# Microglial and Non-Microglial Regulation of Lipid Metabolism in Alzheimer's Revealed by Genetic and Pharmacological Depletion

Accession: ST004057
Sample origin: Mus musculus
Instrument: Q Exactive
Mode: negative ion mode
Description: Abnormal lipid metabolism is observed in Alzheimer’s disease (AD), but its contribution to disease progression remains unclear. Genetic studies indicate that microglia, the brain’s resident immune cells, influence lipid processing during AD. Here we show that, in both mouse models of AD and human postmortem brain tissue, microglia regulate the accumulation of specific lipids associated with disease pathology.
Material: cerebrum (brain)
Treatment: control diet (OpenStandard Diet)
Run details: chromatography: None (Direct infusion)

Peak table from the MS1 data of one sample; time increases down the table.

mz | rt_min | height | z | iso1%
984.825 | 0.23 | 1.3e4 | - | -
683.500 | 0.23 | 1.3e4 | - | -
660.954 | 0.23 | 1.3e4 | - | -
856.930 | 0.23 | 1.3e4 | - | -
656.944 | 0.23 | 1.3e4 | - | -
910.938 | 0.23 | 1.2e4 | - | -
583.472 | 0.23 | 1.2e4 | - | -
605.457 | 0.23 | 1.2e4 | - | -
720.518 | 0.23 | 1.2e4 | - | -
806.933 | 0.23 | 1.2e4 | - | -
730.548 | 0.23 | 1.2e4 | - | -
659.947 | 0.23 | 1.2e4 | - | -
569.132 | 0.23 | 1.1e4 | - | -
587.320 | 0.23 | 1.1e4 | - | -
724.948 | 0.23 | 1.1e4 | - | -
647.239 | 0.23 | 1.1e4 | - | -
639.462 | 0.23 | 1.1e4 | - | -
706.939 | 0.23 | 1.1e4 | - | -
669.459 | 0.23 | 1.1e4 | - | -
571.291 | 0.23 | 1.1e4 | - | -
586.351 | 0.23 | 1.1e4 | - | -
819.518 | 0.23 | 1.1e4 | - | -
645.388 | 0.23 | 1.1e4 | - | -
650.943 | 0.23 | 1.1e4 | - | -
569.244 | 0.23 | 1.0e4 | - | -
840.934 | 0.23 | 1.0e4 | - | -
972.834 | 0.23 | 9.7e3 | - | -
795.443 | 0.23 | 9.5e3 | - | -
563.120 | 0.23 | 9.5e3 | - | -
557.457 | 0.23 | 9.3e3 | - | -
606.378 | 0.23 | 9.3e3 | - | -
555.441 | 0.23 | 9.3e3 | - | -
938.833 | 0.23 | 9.2e3 | - | -
709.943 | 0.23 | 9.1e3 | - | -
553.257 | 0.23 | 8.9e3 | - | -
710.952 | 0.23 | 8.6e3 | - | -
584.417 | 0.23 | 8.5e3 | - | -
613.270 | 0.23 | 8.3e3 | - | -
622.957 | 0.23 | 8.3e3 | - | -
818.843 | 0.23 | 8.3e3 | - | -
820.853 | 0.24 | 5.3e4 | - | -
858.496 | 0.24 | 4.9e4 | - | -
590.951 | 0.24 | 4.1e4 | - | -
690.944 | 0.24 | 3.7e4 | - | -
796.484 | 0.24 | 3.5e4 | - | -
559.472 | 0.24 | 2.2e4 | - | -
725.937 | 0.24 | 2.1e4 | - | -
810.944 | 0.24 | 1.9e4 | - | -
913.528 | 0.24 | 1.5e4 | - | -
812.444 | 0.24 | 9.6e3 | - | -
721.479 | 0.30 | 6.4e3 | - | -
766.537 | 0.32 | 6.6e4 | 1 | 45
790.536 | 0.32 | 6.2e4 | 1 | 72
890.635 | 0.32 | 6.1e4 | 1 | 51
820.511 | 0.32 | 5.1e4 | - | -
774.542 | 0.32 | 4.5e4 | - | -
881.516 | 0.32 | 4.3e4 | - | -
780.517 | 0.32 | 4.3e4 | - | -
909.547 | 0.32 | 4.1e4 | 1 | 55
688.390 | 0.32 | 3.5e4 | - | -
863.563 | 0.32 | 3.2e4 | - | -
808.511 | 0.32 | 3.1e4 | - | -
741.382 | 0.32 | 2.9e4 | - | -
769.500 | 0.32 | 2.7e4 | - | -
862.605 | 0.32 | 2.7e4 | - | -
750.542 | 0.32 | 2.6e4 | 1 | 48
695.476 | 0.32 | 2.5e4 | - | -
905.619 | 0.32 | 2.4e4 | - | -
785.551 | 0.32 | 2.1e4 | - | -
836.575 | 0.32 | 1.9e4 | - | -
838.539 | 0.32 | 1.5e4 | - | -
795.442 | 0.32 | 8.5e3 | - | -
861.232 | 0.32 | 7.3e3 | - | -
563.119 | 0.32 | 7.0e3 | - | -
645.448 | 0.32 | 6.3e3 | - | -
568.266 | 0.32 | 5.8e3 | - | -
906.925 | 0.32 | 5.8e3 | - | -
808.433 | 0.32 | 5.3e3 | - | -
829.461 | 0.32 | 5.2e3 | - | -
866.502 | 0.33 | 2.8e4 | - | -
944.541 | 0.33 | 1.4e4 | - | -
700.536 | 0.33 | 1.3e4 | - | -
567.949 | 0.33 | 1.3e4 | - | -
720.516 | 0.33 | 1.2e4 | - | -
566.441 | 0.33 | 1.2e4 | - | -
677.569 | 0.33 | 9.8e3 | - | -
859.499 | 0.33 | 9.3e3 | - | -
691.526 | 0.33 | 8.7e3 | - | -
621.450 | 0.33 | 4.9e3 | - | -
617.945 | 0.36 | 8.6e3 | - | -
752.006 | 0.36 | 7.9e3 | - | -
694.953 | 0.36 | 7.5e3 | - | -
881.516 | 0.39 | 7.7e4 | - | -
833.552 | 0.39 | 6.9e4 | - | -
887.476 | 0.39 | 5.5e4 | 1 | 36
791.538 | 0.39 | 5.3e4 | - | -
879.499 | 0.39 | 5.1e4 | - | -
746.511 | 0.39 | 5.0e4 | - | -
802.558 | 0.39 | 4.4e4 | - | -
722.360 | 0.39 | 4.4e4 | - | -
762.505 | 0.39 | 4.0e4 | 1 | 73
809.516 | 0.39 | 3.9e4 | - | -
767.541 | 0.39 | 3.6e4 | - | -
750.542 | 0.39 | 3.6e4 | - | -
864.567 | 0.39 | 3.4e4 | - | -
786.392 | 0.39 | 3.0e4 | - | -
732.480 | 0.39 | 2.9e4 | 1 | 66
651.405 | 0.39 | 2.0e4 | - | -
742.386 | 0.39 | 2.0e4 | - | -
661.381 | 0.39 | 1.8e4 | - | -
553.279 | 0.39 | 1.8e4 | - | -
749.529 | 0.39 | 1.6e4 | - | -
859.472 | 0.39 | 1.5e4 | - | -
565.422 | 0.39 | 1.5e4 | - | -
696.466 | 0.39 | 1.4e4 | - | -
680.954 | 0.39 | 1.4e4 | - | -
812.443 | 0.39 | 1.4e4 | - | -
974.552 | 0.39 | 1.2e4 | - | -
793.500 | 0.39 | 1.1e4 | - | -
660.552 | 0.39 | 1.1e4 | - | -
856.507 | 0.39 | 1.0e4 | - | -
816.531 | 0.39 | 9.6e3 | - | -
654.398 | 0.39 | 8.5e3 | - | -
615.376 | 0.40 | 1.2e4 | - | -
737.994 | 0.41 | 8.6e4 | - | -
748.482 | 0.41 | 8.1e4 | - | -
812.541 | 0.41 | 6.7e4 | - | -
774.543 | 0.41 | 6.1e4 | - | -
688.390 | 0.41 | 4.9e4 | 1 | 38
678.464 | 0.41 | 3.2e4 | - | -
688.481 | 0.41 | 2.5e4 | - | -
722.469 | 0.41 | 2.2e4 | - | -
593.408 | 0.41 | 1.9e4 | - | -
643.382 | 0.41 | 1.8e4 | - | -
782.432 | 0.41 | 1.7e4 | - | -
814.595 | 0.41 | 1.2e4 | - | -
584.416 | 0.41 | 1.0e4 | - | -
600.945 | 0.41 | 9.8e3 | - | -
893.535 | 0.41 | 8.8e3 | - | -
723.477 | 0.42 | 4.5e4 | - | -
812.578 | 0.42 | 2.4e4 | - | -
780.518 | 0.44 | 9.8e4 | - | -
812.542 | 0.44 | 8.0e4 | - | -
663.423 | 0.44 | 5.2e4 | - | -
860.591 | 0.44 | 5.2e4 | - | -
713.493 | 0.44 | 3.8e4 | - | -
842.588 | 0.44 | 3.7e4 | - | -
711.476 | 0.44 | 2.7e4 | - | -
876.587 | 0.44 | 2.2e4 | - | -
850.520 | 0.44 | 1.8e4 | - | -
723.364 | 0.44 | 1.5e4 | - | -
877.626 | 0.44 | 1.5e4 | - | -
771.980 | 0.44 | 1.5e4 | - | -
721.462 | 0.44 | 1.3e4 | - | -
784.512 | 0.44 | 1.3e4 | - | -
715.001 | 0.44 | 1.2e4 | - | -
889.559 | 0.44 | 1.1e4 | - | -
603.250 | 0.44 | 1.1e4 | - | -
799.536 | 0.44 | 1.0e4 | - | -
623.296 | 0.44 | 1.0e4 | - | -
794.568 | 0.44 | 9.2e3 | - | -
645.387 | 0.44 | 8.0e3 | - | -
573.275 | 0.44 | 7.4e3 | - | -
592.947 | 0.44 | 4.0e4 | - | -
740.941 | 0.44 | 2.9e4 | - | -
784.485 | 0.44 | 2.8e4 | - | -
958.919 | 0.44 | 2.7e4 | - | -
642.944 | 0.44 | 1.9e4 | - | -
680.954 | 0.48 | 1.7e4 | - | -
973.781 | 0.49 | 9.8e4 | 1 | 59
863.562 | 0.49 | 9.8e4 | 1 | 48
632.328 | 0.49 | 9.5e4 | 1 | 26
797.531 | 0.49 | 9.2e4 | 1 | 54
886.604 | 0.49 | 9.1e4 | 1 | 52
688.390 | 0.49 | 8.9e4 | 1 | 53
703.299 | 0.49 | 8.8e4 | 1 | 39
722.359 | 0.49 | 8.7e4 | 1 | 35
772.484 | 0.49 | 8.7e4 | 2 | 105
773.530 | 0.49 | 8.6e4 | 1 | 49
747.477 | 0.49 | 8.2e4 | 2 | 99
909.547 | 0.49 | 8.2e4 | 1 | 76
746.510 | 0.49 | 8.1e4 | - | -
992.921 | 0.49 | 8.1e4 | - | -
723.476 | 0.49 | 8.0e4 | 2 | 79
771.392 | 0.49 | 7.9e4 | 1 | 56
741.381 | 0.49 | 7.9e4 | - | -
814.559 | 0.49 | 7.9e4 | 1 | 54
663.422 | 0.49 | 7.5e4 | - | -
860.589 | 0.49 | 7.4e4 | 1 | 48
830.532 | 0.49 | 7.4e4 | - | -
699.494 | 0.49 | 7.3e4 | 1 | 39
769.500 | 0.49 | 7.2e4 | 1 | 58
808.511 | 0.49 | 7.2e4 | 1 | 61
892.928 | 0.49 | 7.1e4 | - | -
794.544 | 0.49 | 6.9e4 | 1 | 40
727.001 | 0.49 | 6.9e4 | 2 | 139
726.541 | 0.49 | 6.7e4 | 1 | 45
806.544 | 0.49 | 6.7e4 | - | -
732.479 | 0.49 | 6.5e4 | - | -
734.970 | 0.49 | 6.3e4 | - | -
750.542 | 0.49 | 6.2e4 | 1 | 62
784.985 | 0.49 | 6.2e4 | 2 | 89
573.328 | 0.49 | 6.2e4 | 1 | 33
802.558 | 0.49 | 6.1e4 | - | -
836.576 | 0.49 | 6.0e4 | - | -
844.605 | 0.49 | 6.0e4 | 1 | 33
892.615 | 0.49 | 5.7e4 | 1 | 38
712.483 | 0.49 | 5.6e4 | 2 | 87
842.588 | 0.49 | 5.6e4 | 1 | 43
650.401 | 0.49 | 5.5e4 | 1 | 49
600.510 | 0.49 | 5.5e4 | - | -
941.802 | 0.49 | 5.2e4 | 1 | 54
800.542 | 0.49 | 5.2e4 | 1 | 64
586.495 | 0.49 | 5.1e4 | - | -
876.621 | 0.49 | 5.0e4 | - | -
578.273 | 0.49 | 5.0e4 | - | -
710.468 | 0.49 | 4.9e4 | 2 | 101
772.526 | 0.49 | 4.9e4 | - | -
846.525 | 0.49 | 4.9e4 | 1 | 43
665.438 | 0.49 | 4.6e4 | - | -
740.008 | 0.49 | 4.6e4 | - | -
565.437 | 0.49 | 4.6e4 | - | -
759.476 | 0.49 | 4.5e4 | 2 | 76
874.605 | 0.49 | 4.5e4 | - | -
718.464 | 0.49 | 4.5e4 | - | -
721.500 | 0.49 | 4.5e4 | 1 | 69
574.954 | 0.49 | 4.4e4 | - | -
943.538 | 0.49 | 4.4e4 | 1 | 85
721.335 | 0.49 | 4.3e4 | - | -
559.471 | 0.49 | 4.3e4 | - | -
719.466 | 0.49 | 4.2e4 | - | -
861.547 | 0.49 | 4.2e4 | - | -
673.392 | 0.49 | 4.1e4 | 1 | 40
821.543 | 0.49 | 4.1e4 | - | -
860.939 | 0.49 | 4.1e4 | - | -
722.970 | 0.49 | 4.0e4 | - | -
858.496 | 0.49 | 4.0e4 | - | -
709.368 | 0.49 | 4.0e4 | - | -
841.498 | 0.49 | 3.9e4 | 1 | 55
624.951 | 0.49 | 3.8e4 | - | -
728.556 | 0.49 | 3.8e4 | - | -
801.403 | 0.49 | 3.8e4 | - | -
555.440 | 0.49 | 3.7e4 | - | -
742.536 | 0.49 | 3.7e4 | - | -
587.502 | 0.49 | 3.7e4 | - | -
812.578 | 0.49 | 3.7e4 | 1 | 57
581.513 | 0.49 | 3.7e4 | - | -
730.546 | 0.49 | 3.6e4 | - | -
764.521 | 0.49 | 3.6e4 | - | -
919.835 | 0.49 | 3.5e4 | - | -
640.946 | 0.49 | 3.5e4 | - | -
659.548 | 0.49 | 3.5e4 | - | -
760.946 | 0.49 | 3.4e4 | - | -
583.471 | 0.49 | 3.4e4 | - | -
796.509 | 0.49 | 3.4e4 | - | -
647.463 | 0.49 | 3.4e4 | - | -
639.461 | 0.49 | 3.3e4 | - | -
626.950 | 0.49 | 3.2e4 | - | -
674.949 | 0.49 | 3.1e4 | - | -
742.938 | 0.49 | 3.1e4 | - | -
782.496 | 0.49 | 3.1e4 | - | -
598.358 | 0.49 | 3.0e4 | - | -
855.499 | 0.49 | 3.0e4 | - | -
625.942 | 0.49 | 3.0e4 | - | -
917.486 | 0.49 | 3.0e4 | - | -
876.585 | 0.49 | 2.9e4 | - | -
830.589 | 0.49 | 2.9e4 | 1 | 44
942.924 | 0.49 | 2.9e4 | - | -
567.533 | 0.49 | 2.8e4 | - | -
856.505 | 0.49 | 2.8e4 | - | -
818.532 | 0.49 | 2.8e4 | - | -
575.945 | 0.49 | 2.7e4 | - | -
553.278 | 0.49 | 2.7e4 | - | -
795.515 | 0.49 | 2.7e4 | - | -
643.382 | 0.49 | 2.7e4 | - | -
752.370 | 0.49 | 2.6e4 | - | -
758.495 | 0.49 | 2.6e4 | - | -
679.358 | 0.49 | 2.6e4 | - | -
669.456 | 0.49 | 2.6e4 | - | -
754.572 | 0.49 | 2.6e4 | - | -
812.443 | 0.49 | 2.6e4 | - | -
569.130 | 0.49 | 2.6e4 | - | -
771.978 | 0.49 | 2.5e4 | - | -
892.530 | 0.49 | 2.5e4 | - | -
976.781 | 0.49 | 2.5e4 | - | -
623.526 | 0.49 | 2.5e4 | - | -
585.486 | 0.49 | 2.4e4 | - | -
792.935 | 0.49 | 2.4e4 | - | -
660.952 | 0.49 | 2.4e4 | - | -
623.466 | 0.49 | 2.4e4 | - | -
685.515 | 0.49 | 2.4e4 | - | -
913.527 | 0.49 | 2.4e4 | - | -
584.949 | 0.49 | 2.3e4 | - | -
607.471 | 0.49 | 2.3e4 | - | -
601.360 | 0.49 | 2.3e4 | - | -
605.455 | 0.49 | 2.3e4 | - | -
759.535 | 0.49 | 2.3e4 | - | -
719.397 | 0.49 | 2.3e4 | - | -
776.941 | 0.49 | 2.3e4 | - | -
647.237 | 0.49 | 2.3e4 | - | -
823.529 | 0.49 | 2.3e4 | - | -
983.810 | 0.49 | 2.2e4 | - | -
646.360 | 0.49 | 2.2e4 | - | -
630.959 | 0.49 | 2.2e4 | - | -
746.970 | 0.49 | 2.2e4 | - | -
777.560 | 0.49 | 2.1e4 | - | -
656.942 | 0.49 | 2.1e4 | - | -
902.637 | 0.49 | 2.1e4 | - | -
720.516 | 0.49 | 2.1e4 | - | -
608.283 | 0.49 | 2.0e4 | - | -
936.936 | 0.49 | 2.0e4 | - | -
976.927 | 0.49 | 2.0e4 | - | -
614.462 | 0.49 | 2.0e4 | - | -
703.402 | 0.49 | 1.8e4 | - | -
571.288 | 0.49 | 1.8e4 | - | -
681.471 | 0.49 | 1.8e4 | - | -
790.937 | 0.49 | 1.8e4 | - | -
722.450 | 0.49 | 1.8e4 | - | -
870.619 | 0.49 | 1.7e4 | 3 | 155
907.531 | 0.49 | 1.7e4 | - | -
781.532 | 0.49 | 1.7e4 | - | -
739.380 | 0.49 | 1.6e4 | - | -
795.442 | 0.49 | 1.6e4 | - | -
631.370 | 0.49 | 1.6e4 | - | -
705.407 | 0.49 | 1.3e4 | - | -
567.948 | 0.50 | 3.0e4 | - | -
860.542 | 0.50 | 2.2e4 | - | -
806.495 | 0.51 | 7.6e4 | - | -
852.573 | 0.51 | 3.7e4 | - | -
782.432 | 0.51 | 2.9e4 | - | -
972.831 | 0.51 | 2.5e4 | - | -
576.953 | 0.51 | 2.1e4 | - | -
729.541 | 0.51 | 2.1e4 | - | -
876.934 | 0.51 | 2.0e4 | - | -
842.931 | 0.51 | 2.0e4 | - | -
835.564 | 0.51 | 1.8e4 | - | -
810.943 | 0.51 | 1.8e4 | - | -
706.938 | 0.51 | 1.8e4 | - | -
586.349 | 0.51 | 1.7e4 | - | -
910.936 | 0.51 | 1.7e4 | - | -
586.322 | 0.51 | 1.7e4 | - | -
696.466 | 0.51 | 1.2e4 | - | -
592.947 | 0.55 | 5.7e4 | - | -
853.844 | 0.55 | 5.7e4 | - | -
806.496 | 0.55 | 5.0e4 | - | -
806.544 | 0.55 | 4.3e4 | 1 | 49
721.501 | 0.55 | 3.7e4 | 1 | 48
694.954 | 0.55 | 2.1e4 | - | -
724.986 | 0.57 | 1.0e5 | 2 | 97
865.500 | 0.57 | 1.0e5 | - | -
812.542 | 0.57 | 9.8e4 | 1 | 37
674.484 | 0.57 | 9.7e4 | - | -
808.548 | 0.57 | 9.3e4 | - | -
774.543 | 0.57 | 8.1e4 | 1 | 64
747.477 | 0.57 | 8.0e4 | 2 | 90
773.491 | 0.57 | 7.9e4 | 1 | 44
723.477 | 0.57 | 7.0e4 | 2 | 84
862.606 | 0.57 | 6.7e4 | 1 | 55
727.002 | 0.57 | 6.4e4 | - | -
746.511 | 0.57 | 6.4e4 | - | -
808.512 | 0.57 | 6.2e4 | - | -
762.505 | 0.57 | 6.1e4 | 2 | 62
710.431 | 0.57 | 5.7e4 | - | -
886.603 | 0.57 | 5.7e4 | - | -
797.532 | 0.57 | 5.7e4 | 1 | 59
905.620 | 0.57 | 5.4e4 | - | -
817.578 | 0.57 | 5.1e4 | - | -
751.504 | 0.57 | 4.9e4 | - | -
699.495 | 0.57 | 4.8e4 | - | -
718.465 | 0.57 | 4.7e4 | 1 | 51
802.558 | 0.57 | 4.5e4 | - | -
734.470 | 0.57 | 4.3e4 | - | -
834.570 | 0.57 | 4.2e4 | 1 | 49
794.545 | 0.57 | 3.7e4 | - | -
974.786 | 0.57 | 3.4e4 | - | -
864.567 | 0.57 | 3.3e4 | - | -
643.382 | 0.57 | 3.1e4 | - | -
728.512 | 0.57 | 2.7e4 | - | -
852.574 | 0.57 | 2.7e4 | - | -
826.549 | 0.57 | 2.7e4 | - | -
821.855 | 0.57 | 2.6e4 | - | -
596.470 | 0.57 | 2.6e4 | - | -
600.511 | 0.57 | 2.5e4 | - | -
770.504 | 0.57 | 2.4e4 | - | -
571.350 | 0.57 | 2.4e4 | - | -
659.548 | 0.57 | 2.3e4 | - | -
711.979 | 0.57 | 2.3e4 | - | -
921.848 | 0.57 | 2.2e4 | - | -
752.007 | 0.57 | 2.1e4 | - | -
880.508 | 0.57 | 2.1e4 | - | -
742.537 | 0.57 | 2.0e4 | - | -
785.994 | 0.57 | 1.9e4 | - | -
911.558 | 0.57 | 1.8e4 | - | -
560.959 | 0.57 | 1.7e4 | - | -
676.948 | 0.57 | 1.7e4 | - | -
700.526 | 0.57 | 1.6e4 | - | -
775.530 | 0.57 | 1.6e4 | - | -
699.978 | 0.57 | 1.6e4 | - | -
657.484 | 0.57 | 1.5e4 | - | -
621.450 | 0.57 | 1.3e4 | - | -
